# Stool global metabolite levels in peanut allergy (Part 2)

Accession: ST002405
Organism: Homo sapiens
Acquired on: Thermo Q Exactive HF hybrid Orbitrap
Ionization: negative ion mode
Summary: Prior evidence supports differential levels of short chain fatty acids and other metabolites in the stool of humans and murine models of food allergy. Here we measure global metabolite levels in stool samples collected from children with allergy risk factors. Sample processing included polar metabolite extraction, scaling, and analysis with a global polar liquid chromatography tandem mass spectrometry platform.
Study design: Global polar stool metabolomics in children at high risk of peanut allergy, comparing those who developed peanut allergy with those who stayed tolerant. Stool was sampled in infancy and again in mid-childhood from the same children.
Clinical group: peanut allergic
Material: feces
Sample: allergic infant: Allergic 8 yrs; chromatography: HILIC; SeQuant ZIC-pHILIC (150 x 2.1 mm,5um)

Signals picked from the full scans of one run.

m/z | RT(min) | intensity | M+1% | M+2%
258.1459 | 6.38 | 1.5e5 | - | -
124.9994 | 6.38 | 9.4e4 | - | -
210.0880 | 6.38 | 8.4e4 | - | -
437.2139 | 6.38 | 7.8e4 | - | -
424.1823 | 6.38 | 7.1e4 | - | -
407.1667 | 6.38 | 6.4e4 | - | -
115.0392 | 6.38 | 6.3e4 | - | -
503.1919 | 6.38 | 4.6e4 | - | -
176.0709 | 6.38 | 4.5e4 | - | -
243.0872 | 6.41 | 1.6e5 | - | -
174.0555 | 6.41 | 1.4e5 | - | -
333.0979 | 6.41 | 1.3e5 | - | -
230.0289 | 6.41 | 7.5e4 | - | -
129.0913 | 6.41 | 7.3e4 | - | -
250.1044 | 6.41 | 6.9e4 | - | -
294.0440 | 6.41 | 6.1e4 | - | -
253.0674 | 6.41 | 5.2e4 | - | -
218.1229 | 6.41 | 5.0e4 | - | -
151.0827 | 6.41 | 4.6e4 | - | -
183.0355 | 6.41 | 4.5e4 | - | -
205.1250 | 6.41 | 4.4e4 | - | -
228.1004 | 6.41 | 4.3e4 | - | -
209.0815 | 6.44 | 2.2e5 | - | -
273.1710 | 6.44 | 1.2e5 | - | -
136.0808 | 6.44 | 1.1e5 | - | -
73.0220 | 6.44 | 1.1e5 | - | -
222.9915 | 6.44 | 9.2e4 | - | -
232.1185 | 6.44 | 7.2e4 | - | -
159.0386 | 6.44 | 5.4e4 | - | -
205.1237 | 6.44 | 4.7e4 | - | -
125.0001 | 6.46 | 1.9e5 | - | -
134.0465 | 6.46 | 1.4e5 | - | -
183.0660 | 6.46 | 1.3e5 | - | -
215.1285 | 6.46 | 1.2e5 | - | -
244.1302 | 6.46 | 1.2e5 | - | -
227.1288 | 6.46 | 1.0e5 | - | -
141.0541 | 6.46 | 9.9e4 | - | -
156.0298 | 6.46 | 8.3e4 | - | -
206.1029 | 6.46 | 7.6e4 | - | -
174.1127 | 6.46 | 7.2e4 | - | -
315.1449 | 6.46 | 7.2e4 | - | -
275.0772 | 6.46 | 7.0e4 | - | -
177.0761 | 6.46 | 6.5e4 | - | -
161.9681 | 6.46 | 5.4e4 | - | -
331.1042 | 6.46 | 5.2e4 | - | -
156.0660 | 6.46 | 4.7e4 | - | -
170.0451 | 6.46 | 4.7e4 | - | -
205.0183 | 6.46 | 4.6e4 | - | -
91.0388 | 6.46 | 4.6e4 | - | -
385.0595 | 6.46 | 4.2e4 | - | -
141.0551 | 6.48 | 1.7e5 | - | -
217.0714 | 6.48 | 1.5e5 | - | -
147.0657 | 6.48 | 1.5e5 | - | -
174.0760 | 6.48 | 9.1e4 | - | -
174.1131 | 6.48 | 8.5e4 | - | -
227.0558 | 6.48 | 8.0e4 | - | -
231.0871 | 6.48 | 6.1e4 | - | -
197.0561 | 6.48 | 5.9e4 | - | -
282.1103 | 6.48 | 5.9e4 | - | -
222.0768 | 6.48 | 5.8e4 | - | -
169.0497 | 6.48 | 5.6e4 | - | -
156.0408 | 6.48 | 5.5e4 | - | -
150.0552 | 6.48 | 5.1e4 | - | -
95.9789 | 6.48 | 5.1e4 | - | -
227.0671 | 6.48 | 4.7e4 | - | -
171.0654 | 6.48 | 4.5e4 | - | -
325.0929 | 6.48 | 4.2e4 | - | -
247.0392 | 6.50 | 1.8e5 | - | -
129.0186 | 6.50 | 1.6e5 | - | -
210.1257 | 6.50 | 1.1e5 | - | -
190.0174 | 6.50 | 9.0e4 | - | -
145.0499 | 6.50 | 8.7e4 | - | -
251.0780 | 6.50 | 8.3e4 | - | -
107.0599 | 6.50 | 7.4e4 | - | -
123.9011 | 6.50 | 6.0e4 | - | -
246.1344 | 6.50 | 5.3e4 | - | -
113.0236 | 6.50 | 5.0e4 | - | -
210.0402 | 6.50 | 4.9e4 | - | -
252.0334 | 6.50 | 4.3e4 | - | -
87.0589 | 6.50 | 4.1e4 | - | -
84.9501 | 6.53 | 1.4e5 | - | -
280.0860 | 6.53 | 8.9e4 | - | -
129.0548 | 6.53 | 7.4e4 | - | -
97.0285 | 6.53 | 5.9e4 | - | -
182.0452 | 6.53 | 5.9e4 | - | -
161.0814 | 6.53 | 4.4e4 | - | -
173.0815 | 6.53 | 4.3e4 | - | -
156.0411 | 6.55 | 7.0e4 | - | -
240.0875 | 6.55 | 6.4e4 | - | -
184.0436 | 6.55 | 4.1e4 | - | -
143.0707 | 6.57 | 1.1e5 | - | -
107.0493 | 6.57 | 9.8e4 | - | -
115.0393 | 6.57 | 9.0e4 | - | -
199.0718 | 6.57 | 6.1e4 | - | -
98.0238 | 6.57 | 4.7e4 | - | -
149.0273 | 6.57 | 4.2e4 | - | -
329.0880 | 6.57 | 4.0e4 | - | -
136.0810 | 6.59 | 1.0e5 | - | -
166.0175 | 6.59 | 7.7e4 | - | -
232.1188 | 6.59 | 7.5e4 | - | -
84.9502 | 6.59 | 7.4e4 | - | -
163.0395 | 6.59 | 7.2e4 | - | -
266.1034 | 6.59 | 7.0e4 | - | -
203.0319 | 6.59 | 5.4e4 | - | -
229.1554 | 6.59 | 4.5e4 | - | -
238.0719 | 6.62 | 2.5e5 | 9 | -
208.0611 | 6.62 | 9.1e4 | - | -
149.0603 | 6.62 | 6.7e4 | - | -
129.0550 | 6.62 | 6.1e4 | - | -
244.1188 | 6.62 | 5.2e4 | - | -
127.0757 | 6.62 | 4.6e4 | - | -
76.9689 | 6.62 | 4.3e4 | - | -
169.0223 | 6.62 | 4.2e4 | - | -
214.0175 | 6.62 | 4.2e4 | - | -
225.1127 | 6.62 | 4.1e4 | - | -
91.0389 | 6.62 | 4.1e4 | - | -
147.0293 | 6.62 | 4.1e4 | - | -
144.0660 | 6.64 | 2.6e5 | - | -
121.0287 | 6.64 | 2.1e5 | - | -
181.0936 | 6.64 | 1.8e5 | 9 | 10
151.0395 | 6.64 | 1.5e5 | - | -
107.0493 | 6.64 | 1.3e5 | - | -
191.0194 | 6.64 | 7.7e4 | - | -
145.0502 | 6.64 | 6.3e4 | - | -
129.0913 | 6.64 | 5.5e4 | - | -
421.2600 | 6.64 | 4.8e4 | - | -
181.0058 | 6.66 | 1.6e5 | - | -
135.0446 | 6.66 | 1.1e5 | - | -
93.0004 | 6.66 | 9.3e4 | - | -
131.0343 | 6.66 | 8.5e4 | - | -
213.0877 | 6.66 | 7.8e4 | - | -
163.0397 | 6.66 | 7.1e4 | - | -
122.0241 | 6.66 | 5.8e4 | - | -
88.0393 | 6.66 | 5.6e4 | - | -
182.0455 | 6.66 | 5.3e4 | - | -
114.9355 | 6.66 | 4.5e4 | - | -
263.1148 | 6.69 | 1.4e5 | - | -
314.1245 | 6.69 | 8.5e4 | - | -
167.0346 | 6.69 | 6.9e4 | - | -
87.0077 | 6.69 | 5.6e4 | - | -
193.0713 | 6.69 | 5.4e4 | - | -
169.0213 | 6.69 | 4.4e4 | - | -
195.0771 | 6.69 | 4.1e4 | - | -
171.0772 | 6.69 | 4.0e4 | - | -
187.1083 | 6.72 | 2.7e5 | - | -
93.0336 | 6.72 | 2.2e5 | - | -
212.0561 | 6.72 | 7.4e4 | - | -
277.0828 | 6.72 | 4.2e4 | - | -
142.0503 | 6.74 | 2.7e5 | - | -
96.9688 | 6.74 | 8.1e4 | - | -
114.9355 | 6.74 | 5.3e4 | - | -
101.0235 | 6.77 | 8.7e4 | - | -
131.0343 | 6.77 | 8.5e4 | - | -
236.0562 | 6.77 | 6.0e4 | - | -
158.0944 | 6.77 | 5.8e4 | - | -
143.0343 | 6.77 | 5.3e4 | - | -
135.0732 | 6.77 | 5.2e4 | - | -
123.9014 | 6.77 | 4.9e4 | - | -
122.0240 | 6.77 | 4.6e4 | - | -
127.0759 | 6.77 | 4.3e4 | - | -
177.0401 | 6.79 | 9.8e4 | - | -
97.0286 | 6.79 | 6.8e4 | - | -
129.0550 | 6.79 | 5.4e4 | - | -
234.0982 | 6.82 | 2.8e5 | - | -
130.0868 | 6.82 | 9.5e4 | - | -
245.0928 | 6.82 | 9.3e4 | - | -
226.0830 | 6.82 | 8.1e4 | - | -
129.0914 | 6.82 | 5.0e4 | - | -
95.9792 | 6.82 | 4.6e4 | - | -
311.1352 | 6.82 | 4.2e4 | - | -
195.0450 | 6.84 | 5.9e4 | - | -
246.0980 | 6.84 | 4.4e4 | - | -
324.0230 | 6.89 | 9.6e4 | - | -
143.0343 | 6.89 | 8.7e4 | - | -
88.0394 | 6.89 | 5.3e4 | - | -
317.1968 | 6.89 | 4.8e4 | - | -
273.1456 | 6.89 | 4.6e4 | - | -
201.0877 | 6.92 | 1.5e5 | 6 | -
207.0870 | 6.92 | 8.4e4 | - | -
197.0675 | 6.92 | 5.1e4 | - | -
147.0445 | 6.92 | 4.4e4 | - | -
116.0710 | 6.94 | 1.6e5 | - | -
292.1403 | 6.94 | 1.6e5 | 18 | -
306.0579 | 6.94 | 1.1e5 | - | -
316.1423 | 6.94 | 6.5e4 | - | -
129.0915 | 6.94 | 6.5e4 | - | -
97.0285 | 6.96 | 3.0e5 | - | -
265.0929 | 6.96 | 2.1e5 | 11 | -
164.0349 | 6.96 | 1.6e5 | - | -
154.0503 | 6.96 | 1.0e5 | - | -
271.1552 | 6.96 | 6.1e4 | - | -
129.0550 | 6.96 | 6.0e4 | - | -
195.0468 | 6.96 | 5.9e4 | - | -
189.0766 | 6.96 | 5.6e4 | - | -
74.9899 | 6.96 | 5.0e4 | - | -
114.9356 | 6.96 | 4.8e4 | - | -
206.0490 | 6.96 | 4.3e4 | - | -
156.0661 | 6.96 | 4.2e4 | - | -
331.1044 | 6.96 | 4.1e4 | - | -
164.1094 | 6.99 | 1.9e5 | - | -
218.0666 | 6.99 | 9.2e4 | - | -
251.1146 | 6.99 | 7.2e4 | - | -
216.0330 | 6.99 | 7.1e4 | - | -
99.0077 | 6.99 | 6.6e4 | - | -
191.0922 | 6.99 | 6.2e4 | - | -
261.0616 | 6.99 | 4.7e4 | - | -
176.0383 | 6.99 | 4.5e4 | - | -
242.0667 | 6.99 | 4.1e4 | - | -
164.0328 | 7.02 | 1.6e5 | - | -
147.0445 | 7.02 | 9.0e4 | - | -
216.0510 | 7.02 | 8.6e4 | - | -
125.0349 | 7.02 | 7.0e4 | - | -
143.0343 | 7.02 | 7.0e4 | - | -
216.0336 | 7.02 | 6.2e4 | - | -
131.0343 | 7.02 | 5.3e4 | - | -
170.0451 | 7.02 | 5.1e4 | - | -
157.0502 | 7.02 | 4.8e4 | - | -
113.0236 | 7.02 | 4.7e4 | - | -
180.1073 | 7.02 | 4.2e4 | - | -
254.0670 | 7.04 | 2.1e5 | 13 | -
154.0505 | 7.04 | 8.7e4 | - | -
201.0764 | 7.04 | 7.9e4 | - | -
171.0657 | 7.04 | 6.2e4 | - | -
273.0980 | 7.04 | 5.7e4 | - | -
344.1824 | 7.04 | 5.2e4 | - | -
206.9967 | 7.04 | 5.1e4 | - | -
232.0826 | 7.04 | 5.1e4 | - | -
227.1284 | 7.04 | 5.0e4 | - | -
174.9853 | 7.04 | 4.6e4 | - | -
95.9792 | 7.04 | 4.4e4 | - | -
173.0952 | 7.04 | 4.1e4 | - | -
163.0244 | 7.07 | 1.2e5 | - | -
101.0235 | 7.07 | 1.0e5 | - | -
115.0393 | 7.07 | 8.1e4 | - | -
230.1030 | 7.07 | 5.8e4 | - | -
145.0500 | 7.07 | 4.9e4 | - | -
197.0451 | 7.07 | 4.9e4 | - | -
261.0977 | 7.07 | 4.7e4 | - | -
253.0829 | 7.07 | 4.7e4 | - | -
72.9920 | 7.07 | 4.1e4 | - | -
159.0294 | 7.09 | 2.8e5 | - | -
284.1252 | 7.09 | 1.3e5 | - | -
129.0551 | 7.09 | 7.4e4 | - | -
177.0764 | 7.09 | 6.5e4 | - | -
87.0077 | 7.09 | 6.4e4 | - | -
239.1133 | 7.09 | 6.0e4 | - | -
165.0552 | 7.09 | 5.4e4 | - | -
179.0345 | 7.09 | 5.4e4 | - | -
219.0873 | 7.09 | 5.3e4 | - | -
131.0344 | 7.09 | 5.2e4 | - | -
261.0615 | 7.09 | 5.1e4 | - | -
241.0722 | 7.09 | 4.7e4 | - | -
127.0390 | 7.09 | 4.5e4 | - | -
323.0983 | 7.12 | 1.6e5 | 12 | -
189.0400 | 7.12 | 1.3e5 | - | -
203.1034 | 7.12 | 1.2e5 | - | -
174.0402 | 7.12 | 9.3e4 | - | -
176.0559 | 7.12 | 8.4e4 | - | -
387.1409 | 7.12 | 5.2e4 | - | -
248.0772 | 7.12 | 5.0e4 | - | -
140.0541 | 7.12 | 4.9e4 | - | -
284.1141 | 7.12 | 4.5e4 | - | -
169.0618 | 7.12 | 4.0e4 | - | -
121.0574 | 7.14 | 2.8e5 | - | -
140.9679 | 7.14 | 2.4e5 | - | -
157.0126 | 7.14 | 1.7e5 | - | -
190.0716 | 7.14 | 1.1e5 | - | -
361.1142 | 7.14 | 9.6e4 | - | -
170.0452 | 7.14 | 7.3e4 | - | -
216.0874 | 7.14 | 7.2e4 | - | -
187.0723 | 7.14 | 6.2e4 | - | -
230.0667 | 7.14 | 5.6e4 | - | -
258.0983 | 7.14 | 5.3e4 | - | -
299.1133 | 7.14 | 5.2e4 | - | -
220.0645 | 7.14 | 4.3e4 | - | -
173.0926 | 7.16 | 6.2e4 | - | -
146.0452 | 7.16 | 5.6e4 | - | -
113.0237 | 7.16 | 4.7e4 | - | -
156.0661 | 7.16 | 4.2e4 | - | -
339.0932 | 7.16 | 4.2e4 | - | -
200.0561 | 7.19 | 2.7e5 | - | -
403.1722 | 7.19 | 1.2e5 | 22 | -
247.0821 | 7.19 | 9.7e4 | - | -
131.0708 | 7.19 | 9.2e4 | - | -
135.0583 | 7.19 | 7.4e4 | - | -
128.0346 | 7.19 | 7.2e4 | - | -
219.0132 | 7.19 | 7.0e4 | - | -
170.0454 | 7.19 | 6.5e4 | - | -
179.0377 | 7.19 | 4.9e4 | - | -
271.0937 | 7.19 | 4.1e4 | - | -
191.0193 | 7.21 | 1.9e5 | - | -
125.0349 | 7.21 | 7.3e4 | - | -
135.0017 | 7.21 | 7.0e4 | - | -
143.0344 | 7.21 | 4.8e4 | - | -
106.0403 | 7.21 | 4.3e4 | - | -
121.0287 | 7.23 | 1.2e5 | - | -
249.0615 | 7.23 | 1.0e5 | - | -
225.0071 | 7.23 | 9.6e4 | - | -
321.0827 | 7.23 | 9.1e4 | - | -
199.0972 | 7.23 | 9.0e4 | - | -
87.0077 | 7.23 | 7.3e4 | - | -
245.1392 | 7.23 | 7.0e4 | - | -
95.9792 | 7.23 | 7.0e4 | - | -
171.0659 | 7.23 | 6.0e4 | - | -
91.0544 | 7.23 | 5.1e4 | - | -
158.0452 | 7.23 | 4.8e4 | - | -
149.0813 | 7.23 | 4.1e4 | - | -
255.0873 | 7.23 | 4.1e4 | - | -
189.0768 | 7.23 | 4.1e4 | - | -
89.0384 | 7.25 | 1.8e5 | - | -
216.0874 | 7.27 | 5.2e4 | - | -
107.0488 | 7.27 | 4.2e4 | - | -
136.0339 | 7.29 | 9.0e4 | - | -
107.0495 | 7.29 | 6.0e4 | - | -
149.0602 | 7.29 | 4.9e4 | - | -
141.0187 | 7.29 | 4.2e4 | - | -
71.0128 | 7.31 | 2.0e5 | - | -
146.0453 | 7.31 | 1.0e5 | - | -
158.0454 | 7.31 | 5.0e4 | - | -
89.0083 | 7.33 | 1.7e5 | - | -
103.0392 | 7.33 | 1.3e5 | - | -
197.0563 | 7.33 | 8.6e4 | - | -
96.9688 | 7.33 | 8.0e4 | - | -
116.0708 | 7.33 | 6.5e4 | - | -
149.0815 | 7.33 | 4.7e4 | - | -
173.0564 | 7.36 | 2.0e5 | - | -
227.0670 | 7.36 | 1.2e5 | - | -
101.0234 | 7.36 | 1.0e5 | - | -
115.0392 | 7.36 | 5.5e4 | - | -
193.0172 | 7.36 | 5.3e4 | - | -
145.0502 | 7.36 | 4.8e4 | - | -
143.0708 | 7.43 | 1.7e5 | - | -
131.0707 | 7.43 | 1.1e5 | - | -
96.9687 | 7.45 | 6.9e4 | - | -
386.0939 | 7.47 | 6.6e4 | - | -
145.0501 | 7.47 | 4.3e4 | - | -
135.0114 | 7.49 | 2.6e5 | - | -
174.0767 | 7.49 | 2.0e5 | 9 | -
309.1205 | 7.49 | 9.7e4 | 16 | -
326.0727 | 7.49 | 7.6e4 | - | -
244.1302 | 7.49 | 6.5e4 | - | -
228.0874 | 7.49 | 6.4e4 | - | -
457.1928 | 7.49 | 5.4e4 | - | -
215.1398 | 7.49 | 5.2e4 | - | -
95.9793 | 7.49 | 4.3e4 | - | -
243.0478 | 7.49 | 4.3e4 | - | -
146.9653 | 7.52 | 2.8e5 | - | -
328.0884 | 7.52 | 1.1e5 | - | -
151.0256 | 7.52 | 1.0e5 | - | -
377.1358 | 7.52 | 7.4e4 | - | -
237.0727 | 7.52 | 4.9e4 | - | -
129.0915 | 7.52 | 4.6e4 | - | -
201.0511 | 7.52 | 4.3e4 | - | -
274.1295 | 7.52 | 4.2e4 | - | -
123.9879 | 7.54 | 3.1e5 | - | -
244.0322 | 7.54 | 2.8e5 | - | -
215.0822 | 7.54 | 2.2e5 | 20 | -
184.0611 | 7.54 | 1.5e5 | - | -
277.0499 | 7.54 | 1.3e5 | - | -
247.0570 | 7.54 | 1.0e5 | - | -
298.0781 | 7.54 | 1.0e5 | - | -
201.0763 | 7.54 | 8.1e4 | - | -
125.0349 | 7.54 | 8.0e4 | - | -
150.0553 | 7.54 | 6.9e4 | - | -
474.1474 | 7.54 | 4.2e4 | - | -
198.0879 | 7.57 | 2.6e5 | 12 | -
261.0839 | 7.57 | 2.2e5 | - | -
247.0682 | 7.57 | 2.0e5 | - | -
130.1136 | 7.57 | 1.8e5 | 13 | -
287.0773 | 7.57 | 1.5e5 | - | -
300.0935 | 7.57 | 7.4e4 | - | -
129.7350 | 7.57 | 6.5e4 | - | -
117.0185 | 7.57 | 6.1e4 | - | -
314.0730 | 7.57 | 5.9e4 | - | -
358.1985 | 7.57 | 5.9e4 | - | -
296.0620 | 7.57 | 5.8e4 | - | -
220.0823 | 7.57 | 4.4e4 | - | -
235.0821 | 7.59 | 3.1e5 | 13 | -
116.0344 | 7.59 | 3.0e5 | - | -
320.0774 | 7.59 | 1.2e5 | - | -
368.0834 | 7.59 | 1.2e5 | - | -
135.0443 | 7.59 | 6.6e4 | - | -
388.1181 | 7.59 | 5.7e4 | - | -
235.0570 | 7.59 | 4.9e4 | - | -
98.0238 | 7.59 | 4.0e4 | - | -
153.0385 | 7.62 | 1.7e5 | - | -
253.0928 | 7.62 | 1.7e5 | - | -
307.0857 | 7.62 | 1.5e5 | - | -
239.0670 | 7.62 | 1.1e5 | - | -
244.0825 | 7.62 | 1.1e5 | - | -
140.0823 | 7.62 | 9.3e4 | - | -
131.0836 | 7.62 | 8.1e4 | - | -
115.0393 | 7.62 | 7.1e4 | - | -
149.0600 | 7.62 | 6.1e4 | - | -
204.0331 | 7.62 | 5.6e4 | - | -
232.1186 | 7.62 | 5.5e4 | - | -
196.0722 | 7.62 | 5.3e4 | - | -
248.0410 | 7.62 | 5.3e4 | - | -
328.1513 | 7.62 | 4.9e4 | - | -
186.0403 | 7.62 | 4.5e4 | - | -
